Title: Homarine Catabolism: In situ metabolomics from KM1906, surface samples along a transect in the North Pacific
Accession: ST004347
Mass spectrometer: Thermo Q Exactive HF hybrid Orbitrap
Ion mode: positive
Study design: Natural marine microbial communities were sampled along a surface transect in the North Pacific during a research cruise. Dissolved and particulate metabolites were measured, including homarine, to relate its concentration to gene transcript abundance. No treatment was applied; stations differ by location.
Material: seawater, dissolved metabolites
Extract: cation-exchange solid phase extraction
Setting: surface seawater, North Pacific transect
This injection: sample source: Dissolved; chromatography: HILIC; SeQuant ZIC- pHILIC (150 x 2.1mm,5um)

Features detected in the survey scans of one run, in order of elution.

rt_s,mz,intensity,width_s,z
584,116.053,1.7e4,40,-
584,476.891,1.4e4,7,-
585,187.144,3.6e4,22,-
585,343.154,1.5e4,41,-
586,137.052,1.7e4,9,-
586,128.107,1.6e4,28,-
586,164.092,1.5e4,9,-
586,473.897,1.5e4,20,-
587,166.975,2.2e4,51,-
587,340.348,1.9e4,80,-
587,144.081,1.8e4,6,-
587,216.067,1.6e4,28,-
587,151.097,1.6e4,70,-
588,162.112,6.7e4,19,-
588,130.061,1.8e4,11,-
588,106.066,1.4e4,12,-
589,213.160,2.7e4,36,-
589,74.024,1.8e4,13,-
589,170.072,1.5e4,11,-
590,102.055,2.3e4,22,-
590,230.065,1.7e4,39,-
590,430.025,1.5e4,20,-
591,178.107,3.9e4,24,-
591,183.161,3.5e4,93,-
591,136.047,2.9e4,14,-
591,256.059,2.7e4,62,-
591,207.028,2.2e4,16,-
591,291.069,2.1e4,73,-
591,264.144,1.6e4,17,-
591,107.086,1.5e4,25,-
592,223.037,1.8e4,27,-
592,130.134,1.7e4,31,-
592,166.053,1.7e4,17,-
592,68.050,1.4e4,23,-
593,369.135,2.0e4,33,-
593,247.049,1.8e4,15,-
593,145.170,1.5e4,8,-
593,318.028,1.4e4,7,-
594,188.092,3.3e4,19,-
594,201.087,2.0e4,35,-
594,294.877,1.6e4,68,-
594,102.067,1.5e4,10,-
594,124.041,1.5e4,5,-
595,253.028,5.1e4,15,-
595,146.118,2.7e4,18,-
595,319.000,2.3e4,13,-
595,227.269,1.8e4,7,-
595,400.974,1.5e4,14,-
595,129.957,1.5e4,20,-
596,179.074,5.7e4,15,-
596,140.143,1.6e4,5,-
597,228.123,3.3e4,18,-
597,126.066,1.9e4,118,-
597,271.129,1.9e4,15,-
597,182.048,1.7e4,13,-
597,332.186,1.6e4,20,-
598,107.967,4.5e4,72,-
598,424.124,1.7e4,7,-
598,224.092,1.4e4,13,-
598,117.139,1.5e4,40,-
599,229.118,1.7e4,15,-
599,126.092,1.6e4,23,-
600,143.045,3.0e4,18,-
600,216.123,2.9e4,15,-
600,196.060,1.9e4,10,-
600,680.481,1.7e4,17,-
600,128.107,1.6e4,7,-
601,140.082,2.0e4,104,-
601,124.041,1.6e4,12,-
601,141.091,1.4e4,5,-
602,212.033,3.8e4,70,-
602,396.395,2.1e4,80,-
602,157.097,1.9e4,12,-
602,186.197,1.8e4,23,-
602,105.068,1.7e4,44,-
602,154.086,1.4e4,6,-
603,236.149,4.9e4,13,-
603,188.027,2.5e4,66,-
603,174.113,1.8e4,58,-
603,251.223,1.5e4,19,-
604,239.026,5.8e4,18,-
604,193.134,1.5e4,8,-
605,126.053,3.2e4,64,-
605,105.034,1.7e4,39,-
605,357.099,1.5e4,15,-
605,213.094,1.4e4,21,-
606,257.037,6.0e4,14,-
606,224.113,4.0e4,21,-
606,170.154,2.1e4,27,-
606,256.165,1.8e4,35,-
606,174.998,1.8e4,15,-
606,179.064,1.7e4,22,-
606,398.913,1.7e4,13,-
606,210.076,1.6e4,19,-
607,106.075,1.8e4,47,-
607,153.077,1.6e4,15,-
607,157.170,1.6e4,46,-
607,254.009,1.5e4,10,-
608,253.005,3.2e4,18,-
608,227.266,2.0e4,13,-
